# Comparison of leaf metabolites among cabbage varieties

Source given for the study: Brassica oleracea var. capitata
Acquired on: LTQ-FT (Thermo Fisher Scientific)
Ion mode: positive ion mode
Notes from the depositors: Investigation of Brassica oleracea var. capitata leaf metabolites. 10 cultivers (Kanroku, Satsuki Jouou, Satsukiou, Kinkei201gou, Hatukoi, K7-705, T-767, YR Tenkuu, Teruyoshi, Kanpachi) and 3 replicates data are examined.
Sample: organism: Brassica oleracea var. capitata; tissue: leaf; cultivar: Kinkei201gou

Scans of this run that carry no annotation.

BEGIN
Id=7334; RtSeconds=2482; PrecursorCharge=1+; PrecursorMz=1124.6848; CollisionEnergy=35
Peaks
1106.668: 23
1105.674: 19
1096.778: 3
1095.673: 3
1067.625: 2
1066.630: 100
1065.635: 86
1062.703: 2
1038.735: 4
1037.666: 3
995.650: 7
994.596: 7
949.639: 1
948.654: 1
899.621: 2
898.636: 2
864.549: 2
863.517: 2
END

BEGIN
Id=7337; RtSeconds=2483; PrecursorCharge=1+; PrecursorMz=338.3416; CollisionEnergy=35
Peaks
321.275: 100
303.353: 68
296.132: 3
282.315: 5
268.252: 7
254.191: 5
237.189: 2
233.218: 3
226.219: 6
223.163: 2
221.251: 3
219.264: 2
212.170: 6
205.212: 3
195.225: 2
181.211: 1
177.147: 4
149.190: 5
137.111: 2
128.157: 2
125.118: 3
111.139: 3
END

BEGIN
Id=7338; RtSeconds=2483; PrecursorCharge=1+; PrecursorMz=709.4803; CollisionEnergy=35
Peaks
691.335: 3
611.451: 3
597.418: 100
561.387: 2
541.069: 1
523.323: 1
317.344: 1
END

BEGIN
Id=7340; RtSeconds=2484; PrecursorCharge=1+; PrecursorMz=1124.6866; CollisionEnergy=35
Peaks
1106.623: 25
1105.646: 15
1096.702: 4
1095.590: 2
1067.738: 1
1066.620: 100
1065.646: 69
1062.780: 2
1061.680: 1
1038.662: 4
1037.713: 3
995.616: 7
994.608: 7
949.575: 1
899.624: 2
898.613: 1
864.500: 2
863.490: 1
END

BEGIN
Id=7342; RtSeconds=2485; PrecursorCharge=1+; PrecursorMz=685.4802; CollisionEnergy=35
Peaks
667.399: 36
653.192: 30
639.359: 10
626.099: 11
621.106: 16
611.644: 16
587.387: 28
573.541: 100
499.317: 9
496.897: 9
475.266: 12
473.105: 41
443.196: 7
440.949: 9
429.271: 14
423.042: 7
415.147: 21
405.500: 8
404.885: 13
389.371: 19
348.980: 15
317.245: 24
END

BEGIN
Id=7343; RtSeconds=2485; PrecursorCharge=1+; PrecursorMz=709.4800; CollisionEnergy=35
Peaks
691.467: 3
615.531: 1
611.297: 2
597.523: 100
596.892: 10
579.430: 3
561.556: 3
523.653: 2
487.286: 1
END

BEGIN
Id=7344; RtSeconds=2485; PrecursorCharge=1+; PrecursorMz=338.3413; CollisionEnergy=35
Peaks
321.284: 100
303.279: 70
282.321: 4
268.322: 5
254.315: 8
247.308: 2
240.290: 7
237.192: 2
233.294: 2
219.168: 3
212.189: 6
198.202: 5
193.142: 2
177.202: 5
170.201: 4
156.147: 3
153.160: 2
137.178: 2
125.077: 2
123.116: 3
121.128: 3
114.137: 2
END

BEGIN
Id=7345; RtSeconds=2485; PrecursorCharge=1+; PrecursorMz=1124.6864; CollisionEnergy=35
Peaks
1106.653: 20
1105.654: 23
1096.573: 3
1095.554: 3
1066.640: 85
1065.661: 100
1062.723: 2
1061.688: 1
1038.696: 4
1037.640: 4
995.632: 6
994.522: 8
948.661: 1
899.634: 2
898.510: 1
864.564: 2
863.503: 3
END

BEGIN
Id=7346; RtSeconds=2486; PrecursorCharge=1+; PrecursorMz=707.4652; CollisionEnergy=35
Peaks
694.319: 1
690.320: 2
689.390: 4
675.448: 1
648.517: 2
609.705: 1
595.404: 100
591.382: 1
577.157: 1
573.482: 4
539.647: 3
535.317: 1
521.418: 1
497.821: 2
451.289: 3
442.680: 1
435.816: 1
411.343: 1
401.185: 2
335.185: 1
333.400: 1
283.127: 1
END

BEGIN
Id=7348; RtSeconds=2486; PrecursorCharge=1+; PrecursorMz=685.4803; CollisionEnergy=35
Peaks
668.463: 12
667.337: 46
657.065: 50
653.589: 20
606.809: 29
587.413: 73
573.655: 100
572.945: 37
568.332: 32
554.289: 17
499.835: 24
487.138: 16
473.470: 12
467.461: 31
461.048: 17
428.977: 46
423.170: 41
415.363: 22
383.197: 23
317.362: 98
315.335: 13
300.811: 18
END

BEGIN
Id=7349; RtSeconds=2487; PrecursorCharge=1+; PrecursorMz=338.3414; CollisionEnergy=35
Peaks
321.212: 100
303.332: 69
296.292: 2
282.340: 5
268.283: 6
254.317: 6
247.116: 2
233.262: 2
226.207: 4
219.168: 2
209.209: 2
207.200: 2
205.141: 3
195.170: 2
191.212: 4
184.225: 3
170.173: 2
156.197: 2
153.172: 2
137.165: 3
123.152: 2
121.090: 2
END

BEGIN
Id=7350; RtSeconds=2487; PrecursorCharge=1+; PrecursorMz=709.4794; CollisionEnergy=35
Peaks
691.388: 4
611.459: 2
597.474: 100
596.838: 14
579.243: 1
541.518: 1
END

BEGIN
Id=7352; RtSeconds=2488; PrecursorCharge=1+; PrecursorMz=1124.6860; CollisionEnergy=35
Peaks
1106.702: 20
1105.770: 20
1096.729: 3
1095.588: 3
1067.457: 1
1066.622: 100
1065.606: 75
1038.702: 4
1037.584: 2
995.625: 6
994.600: 6
949.683: 1
899.730: 2
898.585: 2
864.493: 1
863.461: 2
END

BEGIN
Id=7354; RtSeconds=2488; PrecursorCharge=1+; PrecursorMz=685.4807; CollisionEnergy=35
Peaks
667.319: 64
643.868: 4
626.238: 4
617.627: 6
603.709: 26
591.207: 7
587.523: 34
586.872: 10
574.458: 11
573.475: 100
529.419: 6
499.512: 25
476.463: 23
447.285: 13
445.368: 36
423.160: 4
405.238: 18
347.142: 21
312.996: 13
279.232: 3
225.077: 7
212.265: 6
END

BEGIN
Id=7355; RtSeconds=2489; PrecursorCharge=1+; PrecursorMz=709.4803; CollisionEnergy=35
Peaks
691.620: 5
611.522: 2
597.502: 100
596.896: 22
595.725: 2
579.596: 3
541.475: 2
523.522: 1
317.243: 1
END

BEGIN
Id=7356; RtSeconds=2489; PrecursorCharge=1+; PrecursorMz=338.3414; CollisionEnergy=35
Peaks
321.279: 100
303.358: 74
282.331: 5
268.264: 5
254.284: 6
247.257: 2
240.225: 7
226.269: 7
223.138: 2
209.182: 2
205.182: 3
198.125: 5
184.234: 3
177.222: 4
163.159: 5
156.174: 3
153.163: 2
151.166: 2
135.121: 6
128.155: 2
125.113: 3
121.139: 2
END

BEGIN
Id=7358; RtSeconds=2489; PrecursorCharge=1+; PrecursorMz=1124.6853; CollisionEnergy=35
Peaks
1106.655: 25
1105.716: 21
1096.692: 4
1095.647: 3
1067.659: 1
1066.644: 99
1065.683: 100
1062.818: 1
1061.749: 2
1038.708: 4
1037.622: 3
995.688: 8
994.541: 6
949.532: 1
899.618: 1
898.560: 2
864.545: 1
863.458: 3
END

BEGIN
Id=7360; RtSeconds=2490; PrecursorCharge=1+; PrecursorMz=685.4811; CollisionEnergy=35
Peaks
667.196: 46
642.466: 3
628.637: 8
597.948: 10
587.407: 5
573.508: 100
569.678: 17
553.159: 3
503.230: 13
474.293: 15
443.291: 9
429.398: 16
415.239: 12
407.397: 3
405.261: 12
401.079: 10
376.106: 11
347.008: 8
313.274: 9
289.278: 4
255.320: 3
214.955: 3
END

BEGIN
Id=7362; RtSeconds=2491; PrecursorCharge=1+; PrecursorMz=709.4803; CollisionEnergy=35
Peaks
691.483: 4
611.602: 4
597.653: 100
596.982: 22
579.391: 2
317.247: 2
END

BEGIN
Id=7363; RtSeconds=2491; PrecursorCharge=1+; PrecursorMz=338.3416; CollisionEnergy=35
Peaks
321.229: 100
303.304: 73
282.244: 5
268.324: 6
254.304: 7
247.299: 2
240.301: 7
237.260: 2
226.236: 5
219.151: 4
212.236: 4
207.224: 2
198.171: 5
181.183: 2
177.090: 4
170.222: 4
167.145: 2
153.166: 3
139.072: 3
128.130: 2
124.962: 2
111.098: 2
END

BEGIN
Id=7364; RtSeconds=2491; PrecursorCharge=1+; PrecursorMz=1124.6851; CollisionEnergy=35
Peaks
1106.635: 26
1105.645: 19
1096.679: 4
1095.644: 3
1067.736: 1
1066.625: 100
1065.691: 91
1062.751: 2
1061.670: 1
1038.646: 4
1037.647: 2
995.658: 7
994.633: 7
949.571: 1
948.523: 1
899.530: 2
898.594: 2
882.557: 1
864.582: 2
863.490: 2
END

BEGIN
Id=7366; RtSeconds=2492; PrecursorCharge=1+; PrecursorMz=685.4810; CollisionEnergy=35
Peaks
668.625: 9
667.532: 66
653.648: 4
627.473: 24
623.709: 11
611.499: 6
599.989: 5
591.312: 15
587.669: 29
586.659: 8
585.276: 9
573.401: 100
558.191: 5
486.137: 17
430.408: 6
423.079: 25
415.717: 5
411.208: 12
376.691: 6
332.271: 9
327.897: 12
317.002: 36
END

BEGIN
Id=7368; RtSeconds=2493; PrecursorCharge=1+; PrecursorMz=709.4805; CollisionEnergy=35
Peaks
691.437: 2
611.419: 3
597.503: 100
596.646: 14
579.325: 2
561.627: 1
541.553: 1
523.414: 1
317.316: 2
END

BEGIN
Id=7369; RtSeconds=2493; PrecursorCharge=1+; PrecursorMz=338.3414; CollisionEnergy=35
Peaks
321.305: 100
303.338: 64
282.271: 6
268.274: 4
265.268: 2
233.248: 2
226.243: 5
223.214: 3
219.205: 3
207.236: 2
205.220: 3
198.077: 6
184.190: 2
177.139: 4
170.197: 4
156.190: 2
153.071: 2
149.157: 6
139.172: 2
137.080: 3
135.088: 4
123.120: 2
END

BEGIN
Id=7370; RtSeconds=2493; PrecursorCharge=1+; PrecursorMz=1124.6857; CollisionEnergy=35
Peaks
1106.636: 26
1105.687: 22
1096.756: 4
1095.671: 3
1067.728: 1
1066.639: 100
1065.705: 96
1062.703: 1
1061.707: 1
1038.645: 3
1037.669: 3
995.621: 7
994.615: 7
949.648: 1
948.653: 1
899.579: 1
898.539: 2
864.482: 2
863.565: 3
END

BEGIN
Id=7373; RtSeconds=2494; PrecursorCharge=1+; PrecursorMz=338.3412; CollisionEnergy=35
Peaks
321.310: 100
303.282: 70
282.203: 6
247.309: 3
237.196: 2
233.242: 5
226.215: 4
223.238: 1
221.165: 3
219.247: 4
207.258: 1
205.173: 3
198.135: 3
193.140: 2
191.236: 4
167.067: 2
165.183: 2
156.177: 4
139.079: 2
137.087: 3
135.163: 7
123.158: 3
END

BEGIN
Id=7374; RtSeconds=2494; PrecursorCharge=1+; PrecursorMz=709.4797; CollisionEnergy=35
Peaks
691.329: 5
611.256: 3
597.418: 100
579.338: 2
561.484: 2
505.479: 2
317.323: 1
END

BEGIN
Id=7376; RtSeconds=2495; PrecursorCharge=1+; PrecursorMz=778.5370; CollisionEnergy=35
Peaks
761.329: 11
760.545: 14
742.212: 10
738.421: 4
700.217: 14
680.672: 5
666.617: 36
665.523: 13
662.437: 23
645.367: 9
636.515: 9
606.303: 13
605.493: 2
598.694: 11
595.227: 3
592.621: 2
523.376: 4
518.392: 34
500.333: 100
326.275: 6
310.077: 4
267.794: 13
END

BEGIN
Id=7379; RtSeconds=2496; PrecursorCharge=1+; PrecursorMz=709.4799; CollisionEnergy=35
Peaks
691.403: 3
611.443: 3
597.578: 100
596.600: 7
579.388: 2
523.004: 1
END

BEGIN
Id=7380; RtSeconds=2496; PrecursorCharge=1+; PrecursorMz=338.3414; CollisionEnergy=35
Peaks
321.260: 100
303.379: 68
296.303: 2
282.306: 5
268.326: 5
237.263: 2
226.145: 6
221.232: 1
209.131: 2
207.200: 2
198.242: 5
177.098: 5
170.183: 3
167.150: 2
163.193: 5
149.178: 6
142.188: 2
135.160: 5
125.156: 3
123.133: 2
114.138: 2
109.107: 3
END

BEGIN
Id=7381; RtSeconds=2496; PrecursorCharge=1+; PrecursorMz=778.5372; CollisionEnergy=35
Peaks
759.874: 61
742.446: 60
703.945: 42
666.301: 18
665.638: 17
647.294: 29
644.458: 10
598.038: 12
595.614: 11
575.377: 31
549.042: 45
518.410: 75
500.259: 100
497.533: 49
496.502: 9
428.965: 20
411.318: 10
402.271: 10
372.995: 26
370.884: 9
298.884: 32
278.194: 31
END

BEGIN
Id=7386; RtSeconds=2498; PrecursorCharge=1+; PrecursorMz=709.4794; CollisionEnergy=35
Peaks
611.299: 3
597.494: 100
596.338: 4
541.426: 3
513.509: 1
505.584: 1
471.484: 1
357.324: 2
317.353: 1
END

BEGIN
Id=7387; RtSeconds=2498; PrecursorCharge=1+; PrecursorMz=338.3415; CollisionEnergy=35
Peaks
321.272: 100
268.323: 5
254.256: 8
237.236: 2
233.272: 2
226.275: 6
212.266: 6
209.221: 2
193.213: 2
191.244: 3
181.205: 2
179.163: 2
177.230: 5
170.215: 3
167.217: 2
156.160: 3
149.188: 6
137.172: 3
135.134: 4
125.113: 3
123.121: 3
121.137: 3
END

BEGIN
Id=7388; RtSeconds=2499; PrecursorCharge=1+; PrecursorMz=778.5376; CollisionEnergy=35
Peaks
760.316: 9
759.581: 13
734.346: 10
682.289: 7
680.377: 47
666.467: 45
665.378: 5
637.389: 12
634.246: 7
621.352: 10
615.002: 7
593.358: 21
588.800: 5
518.261: 51
500.471: 100
449.120: 22
441.248: 20
429.778: 8
325.362: 6
315.242: 9
283.114: 6
281.307: 13
END

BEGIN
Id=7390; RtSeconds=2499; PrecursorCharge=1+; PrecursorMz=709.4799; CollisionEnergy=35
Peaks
691.332: 6
615.163: 1
611.445: 3
597.451: 100
596.333: 8
579.399: 3
561.456: 1
541.532: 1
523.399: 1
500.370: 1
481.671: 2
453.023: 1
367.285: 1
END

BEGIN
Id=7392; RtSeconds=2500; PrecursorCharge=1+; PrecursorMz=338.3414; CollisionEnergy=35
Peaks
321.237: 100
303.347: 72
282.337: 4
268.250: 6
254.318: 8
237.203: 2
219.249: 4
209.266: 2
207.192: 2
205.186: 3
198.145: 6
181.219: 2
177.213: 4
167.169: 2
163.203: 7
156.167: 3
153.121: 2
139.140: 3
137.025: 2
135.171: 5
125.167: 2
121.130: 3
END

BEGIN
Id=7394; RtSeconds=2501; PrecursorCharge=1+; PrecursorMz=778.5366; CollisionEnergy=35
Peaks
760.466: 37
749.877: 7
666.492: 39
665.624: 61
661.263: 8
656.843: 13
648.442: 15
647.352: 13
595.631: 10
593.412: 6
580.166: 22
567.541: 21
566.127: 19
549.739: 57
518.209: 9
503.912: 11
500.429: 100
455.326: 10
357.088: 10
343.269: 8
304.265: 7
283.260: 12
END

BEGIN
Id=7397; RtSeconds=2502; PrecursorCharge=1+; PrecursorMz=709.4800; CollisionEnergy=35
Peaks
691.395: 3
611.565: 2
597.526: 100
596.884: 17
595.643: 2
579.522: 3
523.535: 1
317.338: 3
END

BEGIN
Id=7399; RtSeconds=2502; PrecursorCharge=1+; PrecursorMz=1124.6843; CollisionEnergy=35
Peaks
1106.613: 25
1105.643: 19
1096.604: 4
1095.584: 3
1067.544: 1
1066.653: 100
1065.667: 83
1062.760: 2
1061.616: 1
1038.703: 4
1037.716: 3
995.608: 7
994.608: 7
949.474: 1
948.625: 1
899.638: 1
898.519: 2
864.586: 2
863.494: 2
END

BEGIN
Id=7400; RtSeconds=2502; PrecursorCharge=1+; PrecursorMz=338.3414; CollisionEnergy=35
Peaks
321.320: 100
303.378: 77
282.298: 5
268.336: 6
254.309: 8
247.302: 3
240.294: 7
226.270: 8
219.217: 4
207.167: 3
205.174: 3
198.194: 4
191.217: 3
184.142: 4
177.198: 4
167.118: 2
156.194: 3
153.137: 2
149.095: 6
142.107: 4
135.124: 5
125.041: 2
END

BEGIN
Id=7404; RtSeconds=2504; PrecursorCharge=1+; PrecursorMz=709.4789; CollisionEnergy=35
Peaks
691.385: 2
673.563: 2
615.552: 1
611.471: 4
597.481: 100
596.775: 15
579.440: 1
541.520: 1
523.605: 2
317.122: 2
END

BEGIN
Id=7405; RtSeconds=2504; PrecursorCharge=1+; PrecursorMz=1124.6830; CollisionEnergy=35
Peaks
1106.641: 25
1105.661: 22
1096.650: 4
1095.620: 3
1067.493: 1
1066.644: 97
1065.661: 100
1062.828: 2
1061.643: 1
1038.732: 4
1037.700: 3
995.670: 6
994.524: 7
949.666: 1
948.749: 1
899.665: 1
898.803: 2
864.566: 2
863.523: 2
END

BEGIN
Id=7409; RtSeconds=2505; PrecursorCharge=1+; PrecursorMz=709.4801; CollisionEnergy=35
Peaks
691.465: 3
611.457: 3
597.457: 100
596.133: 1
593.153: 1
561.349: 1
541.492: 2
473.446: 1
471.264: 1
317.224: 1
END

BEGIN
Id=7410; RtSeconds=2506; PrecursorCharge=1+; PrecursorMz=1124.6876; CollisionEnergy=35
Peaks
1106.626: 23
1105.660: 21
1096.732: 3
1095.630: 4
1066.659: 100
1065.651: 88
1062.768: 1
1038.688: 4
1037.706: 3
995.600: 8
994.556: 7
949.678: 2
899.556: 2
898.673: 2
864.560: 2
863.546: 2
END

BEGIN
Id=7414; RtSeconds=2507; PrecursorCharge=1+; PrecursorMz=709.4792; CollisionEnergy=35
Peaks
691.751: 1
691.126: 3
676.960: 1
614.497: 2
611.452: 3
597.496: 100
596.814: 28
579.544: 2
561.308: 2
541.508: 2
523.558: 2
467.519: 2
317.241: 2
END

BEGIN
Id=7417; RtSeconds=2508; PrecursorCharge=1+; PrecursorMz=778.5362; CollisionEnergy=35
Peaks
769.075: 11
759.240: 15
710.416: 7
703.090: 9
700.062: 16
690.377: 8
666.410: 33
665.559: 13
664.393: 22
648.566: 15
636.501: 8
631.469: 5
600.260: 9
595.298: 15
593.483: 12
518.331: 46
500.224: 100
499.540: 19
446.898: 6
438.284: 8
387.206: 5
256.299: 9
END

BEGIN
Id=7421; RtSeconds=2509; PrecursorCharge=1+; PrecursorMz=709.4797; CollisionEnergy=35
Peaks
691.415: 4
611.429: 3
597.494: 100
579.669: 1
561.624: 2
523.431: 1
317.305: 1
END

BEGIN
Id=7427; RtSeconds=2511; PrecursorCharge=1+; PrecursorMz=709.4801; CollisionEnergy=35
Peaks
691.590: 2
611.232: 3
597.470: 100
595.664: 1
579.426: 2
523.562: 1
317.226: 2
END

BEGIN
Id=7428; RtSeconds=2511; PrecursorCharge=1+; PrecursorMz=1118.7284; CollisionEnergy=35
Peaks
1091.138: 82
1082.509: 15
1008.626: 100
956.601: 40
912.709: 10
877.599: 38
783.641: 30
782.638: 17
610.549: 11
602.500: 26
361.310: 38
END

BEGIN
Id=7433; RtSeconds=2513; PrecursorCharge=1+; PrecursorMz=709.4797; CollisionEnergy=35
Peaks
691.600: 2
611.396: 3
597.416: 100
579.204: 1
561.578: 2
523.453: 2
END

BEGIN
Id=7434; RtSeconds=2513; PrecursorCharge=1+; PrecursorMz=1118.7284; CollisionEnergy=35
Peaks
1100.531: 17
1075.651: 26
1074.809: 100
1054.509: 33
1029.886: 30
1007.889: 32
990.919: 26
799.095: 64
681.353: 32
648.342: 27
524.363: 38
489.267: 36
392.412: 59
END

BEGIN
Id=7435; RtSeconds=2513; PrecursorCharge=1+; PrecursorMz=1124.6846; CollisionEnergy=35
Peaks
1106.687: 20
1105.765: 25
1096.701: 4
1095.686: 3
1067.693: 2
1066.630: 91
1065.684: 100
1062.749: 2
1061.647: 1
1038.633: 4
1037.627: 3
995.602: 6
994.647: 8
948.639: 1
898.542: 2
864.608: 1
863.527: 3
END

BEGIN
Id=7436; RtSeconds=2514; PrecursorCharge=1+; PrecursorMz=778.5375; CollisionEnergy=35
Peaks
760.330: 48
750.316: 17
746.103: 10
742.387: 8
727.445: 13
710.230: 5
680.551: 25
666.475: 86
665.260: 12
647.267: 34
634.714: 8
606.238: 11
597.804: 10
593.289: 6
586.879: 5
527.220: 6
518.419: 25
504.988: 19
500.464: 100
417.360: 6
355.313: 15
250.209: 17
END

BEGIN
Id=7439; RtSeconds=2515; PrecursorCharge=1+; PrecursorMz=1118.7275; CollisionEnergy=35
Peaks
1091.549: 70
1086.562: 100
948.712: 68
912.222: 56
877.511: 24
864.579: 53
606.325: 65
602.460: 64
553.063: 80
END

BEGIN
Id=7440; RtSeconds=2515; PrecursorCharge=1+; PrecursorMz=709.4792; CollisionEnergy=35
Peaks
691.445: 5
614.628: 2
611.412: 3
597.505: 100
596.804: 26
595.220: 1
579.496: 2
541.591: 2
523.467: 3
317.317: 2
END

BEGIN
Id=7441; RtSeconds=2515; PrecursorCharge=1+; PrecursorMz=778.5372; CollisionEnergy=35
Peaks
761.361: 6
760.159: 5
759.521: 9
747.724: 7
746.531: 7
705.887: 6
700.482: 11
695.238: 6
670.891: 8
666.580: 11
665.566: 21
611.399: 14
595.596: 6
553.751: 40
520.724: 8
518.115: 67
500.386: 100
483.976: 8
476.203: 5
377.120: 13
357.024: 5
353.747: 10
END

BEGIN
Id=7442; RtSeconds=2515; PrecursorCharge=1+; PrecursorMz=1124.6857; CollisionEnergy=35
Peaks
1106.697: 22
1105.726: 23
1096.754: 4
1095.661: 4
1067.475: 1
1066.634: 85
1065.683: 100
1062.836: 1
1061.772: 1
1038.684: 3
1037.651: 3
995.555: 7
994.554: 7
949.663: 1
948.743: 1
899.666: 1
898.577: 2
864.516: 2
863.538: 2
END

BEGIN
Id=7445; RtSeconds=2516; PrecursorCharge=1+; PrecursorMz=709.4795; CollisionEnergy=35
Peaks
691.495: 7
663.287: 1
611.500: 2
597.470: 100
596.043: 3
579.364: 2
523.417: 2
467.426: 1
429.190: 1
338.329: 1
335.185: 1
317.299: 1
299.178: 1
END

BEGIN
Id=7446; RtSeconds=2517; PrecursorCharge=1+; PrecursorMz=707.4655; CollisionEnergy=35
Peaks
689.421: 6
664.575: 2
627.570: 2
618.798: 3
613.567: 6
609.432: 6
595.398: 100
577.759: 2
573.536: 5
541.060: 2
539.615: 2
535.562: 2
525.526: 3
521.600: 5
509.278: 2
469.427: 2
467.054: 3
421.490: 1
396.170: 1
383.429: 2
319.120: 2
279.221: 2
END

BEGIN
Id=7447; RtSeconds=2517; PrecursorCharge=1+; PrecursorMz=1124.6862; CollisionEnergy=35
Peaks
1106.644: 24
1105.715: 19
1096.597: 4
1095.588: 4
1067.609: 2
1066.632: 100
1065.637: 81
1062.824: 2
1038.634: 3
1037.687: 3
995.717: 7
994.643: 6
949.619: 1
899.661: 2
898.550: 1
864.560: 2
863.505: 2
END

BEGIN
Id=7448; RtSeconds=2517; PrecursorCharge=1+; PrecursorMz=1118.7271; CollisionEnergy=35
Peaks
1100.590: 30
1089.872: 46
1082.529: 28
1009.065: 16
782.060: 59
680.392: 100
433.331: 39
373.311: 34
360.326: 33
END

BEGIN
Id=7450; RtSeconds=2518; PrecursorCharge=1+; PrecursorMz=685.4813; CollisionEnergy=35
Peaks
667.257: 35
640.741: 8
611.538: 6
605.966: 12
604.428: 43
587.476: 100
576.977: 17
573.573: 82
531.654: 6
525.198: 7
507.279: 6
471.209: 13
428.791: 8
417.351: 20
415.232: 12
407.108: 6
401.114: 5
371.405: 12
328.126: 15
260.755: 22
252.904: 6
193.136: 16
END

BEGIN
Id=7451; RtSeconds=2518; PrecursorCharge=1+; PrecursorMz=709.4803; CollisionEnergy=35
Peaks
691.582: 3
677.691: 2
611.491: 4
597.619: 100
596.877: 22
579.439: 2
541.394: 2
523.243: 2
505.487: 1
END
